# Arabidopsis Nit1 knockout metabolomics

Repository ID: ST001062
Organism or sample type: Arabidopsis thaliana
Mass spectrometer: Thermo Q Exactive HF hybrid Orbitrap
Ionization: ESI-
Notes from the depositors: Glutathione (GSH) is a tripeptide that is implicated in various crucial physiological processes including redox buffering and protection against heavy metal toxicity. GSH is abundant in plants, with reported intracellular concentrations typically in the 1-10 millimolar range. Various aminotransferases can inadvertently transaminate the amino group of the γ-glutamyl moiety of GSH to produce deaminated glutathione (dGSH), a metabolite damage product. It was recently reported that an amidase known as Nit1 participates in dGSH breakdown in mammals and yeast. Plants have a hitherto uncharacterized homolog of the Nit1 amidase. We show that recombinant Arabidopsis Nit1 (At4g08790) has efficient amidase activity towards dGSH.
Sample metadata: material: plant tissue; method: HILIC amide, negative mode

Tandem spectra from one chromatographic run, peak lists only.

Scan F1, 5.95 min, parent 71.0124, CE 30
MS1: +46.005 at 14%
53.0020[4]; 62.5657[2]; 68.9966[3]; 71.0125[100]

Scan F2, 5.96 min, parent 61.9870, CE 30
61.9870[100]

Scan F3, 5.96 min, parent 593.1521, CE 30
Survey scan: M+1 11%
201.9302[3]; 208.9005[3]; 213.1473[22]; 255.0312[3]; 280.2349[3]; 283.0248[88]; 284.0324[10]; 285.0410[100]; 430.0907[59]; 431.0989[49]; 447.0946[42]; 554.1443[3]; 593.1520[74]

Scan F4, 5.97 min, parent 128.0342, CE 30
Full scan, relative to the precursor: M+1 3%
82.0286[1]; 128.0342[100]

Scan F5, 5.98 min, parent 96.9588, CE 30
79.9561[6]; 96.9589[100]

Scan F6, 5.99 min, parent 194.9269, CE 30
96.9589[100]

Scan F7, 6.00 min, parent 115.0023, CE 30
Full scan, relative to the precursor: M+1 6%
71.0126[100]; 105.9249[3]; 106.3783[3]; 115.0026[5]

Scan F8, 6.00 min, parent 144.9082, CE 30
80.9639[100]; 144.9085[4]

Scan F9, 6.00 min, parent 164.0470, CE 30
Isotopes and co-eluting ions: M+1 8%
121.0284[23]; 149.0234[100]; 164.0470[6]

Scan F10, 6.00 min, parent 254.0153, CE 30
61.9870[100]

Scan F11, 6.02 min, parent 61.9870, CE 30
61.9870[100]

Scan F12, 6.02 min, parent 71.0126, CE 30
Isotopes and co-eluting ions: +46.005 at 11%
54.4811[3]; 54.7932[4]; 55.2737[3]; 71.0126[100]

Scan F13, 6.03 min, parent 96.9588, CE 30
79.9561[6]; 96.9589[100]

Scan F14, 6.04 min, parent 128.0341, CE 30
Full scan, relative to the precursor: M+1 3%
82.0286[1]; 128.0342[100]

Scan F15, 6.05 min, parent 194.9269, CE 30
71.0125[4]; 96.9589[100]

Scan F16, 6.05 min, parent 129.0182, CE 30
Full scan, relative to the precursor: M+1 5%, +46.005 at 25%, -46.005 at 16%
57.0332[73]; 67.0176[100]; 82.0124[20]

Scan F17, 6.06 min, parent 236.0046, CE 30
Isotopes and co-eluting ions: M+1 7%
61.9870[100]; 142.9976[10]

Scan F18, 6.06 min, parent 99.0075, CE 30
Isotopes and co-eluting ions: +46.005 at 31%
71.0125[100]; 99.0074[14]

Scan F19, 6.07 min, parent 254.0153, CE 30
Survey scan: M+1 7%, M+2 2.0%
61.9870[100]

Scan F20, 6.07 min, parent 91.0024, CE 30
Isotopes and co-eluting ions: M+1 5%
50.1279[82]; 52.4600[85]; 59.3652[100]; 88.8713[87]

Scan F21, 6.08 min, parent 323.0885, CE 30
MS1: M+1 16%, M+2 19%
99.0075[3]; 114.0185[100]; 174.0400[74]; 263.0676[26]; 323.0885[78]

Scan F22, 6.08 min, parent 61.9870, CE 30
61.9870[100]

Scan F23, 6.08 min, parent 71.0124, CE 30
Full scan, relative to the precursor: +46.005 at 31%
50.9246[2]; 53.0021[5]; 71.0125[100]

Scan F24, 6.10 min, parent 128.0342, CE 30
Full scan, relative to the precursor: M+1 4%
82.0286[1]; 128.0342[100]

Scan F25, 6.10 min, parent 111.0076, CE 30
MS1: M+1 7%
55.0178[25]; 67.8904[4]; 83.0126[100]; 111.0076[22]

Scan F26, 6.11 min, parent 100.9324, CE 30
68.9434[4]; 94.1116[4]; 100.9324[100]

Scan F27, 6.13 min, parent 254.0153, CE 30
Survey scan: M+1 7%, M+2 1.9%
61.9870[100]

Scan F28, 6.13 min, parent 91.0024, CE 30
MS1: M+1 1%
68.2263[100]; 82.6834[92]; 86.3861[88]

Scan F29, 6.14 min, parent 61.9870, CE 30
61.9870[100]

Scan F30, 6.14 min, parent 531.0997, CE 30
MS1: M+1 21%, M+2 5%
61.9870[25]; 71.0126[11]; 115.0024[5]; 149.0234[3]; 164.0470[13]; 179.0706[2]; 208.0374[2]; 223.0609[100]

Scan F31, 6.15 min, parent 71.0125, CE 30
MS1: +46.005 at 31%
53.0018[9]; 56.6331[2]; 59.9622[2]; 68.9969[3]; 71.0125[100]

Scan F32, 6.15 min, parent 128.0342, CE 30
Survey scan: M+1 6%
82.0285[1]; 116.0041[1]; 128.0342[100]

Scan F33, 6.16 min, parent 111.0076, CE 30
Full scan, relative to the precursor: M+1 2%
55.0177[24]; 67.0183[4]; 83.0126[100]; 111.0078[23]

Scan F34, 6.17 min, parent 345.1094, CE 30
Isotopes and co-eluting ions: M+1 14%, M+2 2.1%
86.9384[1]; 124.0752[11]; 132.0444[34]; 133.0524[33]; 134.0604[5]; 140.8356[2]; 159.1885[1]; 160.1900[1]; 165.0421[10]; 177.0427[10]; 178.0510[3]; 209.0315[2]; 214.1233[3]; 215.1184[7]; 229.0983[3]; 255.1134[2]; 257.1299[43]; 283.1090[19]; 301.1197[27]; 345.1095[100]

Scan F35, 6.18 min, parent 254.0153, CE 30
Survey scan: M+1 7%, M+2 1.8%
61.9870[100]

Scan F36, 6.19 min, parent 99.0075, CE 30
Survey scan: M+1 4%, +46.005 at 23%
53.0019[3]; 71.0125[100]; 99.0074[14]

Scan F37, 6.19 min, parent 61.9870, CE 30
61.9870[100]

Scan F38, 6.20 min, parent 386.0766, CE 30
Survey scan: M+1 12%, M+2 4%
194.0486[100]

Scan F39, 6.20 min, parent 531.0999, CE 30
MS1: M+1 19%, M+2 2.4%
71.0126[11]; 115.0025[5]; 164.0469[11]; 194.0486[5]; 212.8275[9]; 223.0609[100]

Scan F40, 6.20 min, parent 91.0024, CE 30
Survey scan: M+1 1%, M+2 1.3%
62.0403[100]; 62.0529[84]; 63.9825[91]; 70.0588[84]; 76.0101[88]; 77.0065[93]; 83.8902[96]; 83.9606[87]; 83.9663[86]; 88.0273[93]; 88.0821[80]

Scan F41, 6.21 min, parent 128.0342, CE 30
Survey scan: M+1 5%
82.0285[1]; 82.9762[1]; 83.0075[1]; 128.0342[100]

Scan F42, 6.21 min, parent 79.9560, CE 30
65.0676[1]; 70.1421[1]; 79.9561[100]

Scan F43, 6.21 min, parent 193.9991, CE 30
79.9561[100]; 80.9640[6]; 106.9797[17]; 193.9979[7]

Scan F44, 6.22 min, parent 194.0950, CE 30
79.9561[100]; 80.9638[8]; 106.9797[18]; 194.0913[15]

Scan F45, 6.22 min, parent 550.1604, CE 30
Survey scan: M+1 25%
194.0487[100]

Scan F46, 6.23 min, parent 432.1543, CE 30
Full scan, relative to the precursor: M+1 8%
194.0488[100]

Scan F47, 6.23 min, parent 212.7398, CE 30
53.9208[14]; 63.9612[22]; 64.9689[88]; 70.0016[15]; 102.0569[13]; 141.0005[15]; 147.1004[23]; 149.1153[100]

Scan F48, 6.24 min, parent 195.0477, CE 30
79.9560[7]; 80.9555[1]; 80.9638[1]; 106.9796[1]; 195.0516[100]

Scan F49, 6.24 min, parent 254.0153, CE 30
61.9870[100]

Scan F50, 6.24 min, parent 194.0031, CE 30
79.9561[100]; 80.9639[5]; 106.9797[17]; 194.0056[10]

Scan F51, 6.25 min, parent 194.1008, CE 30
79.9561[100]; 80.9638[7]; 106.9796[15]; 194.1044[6]
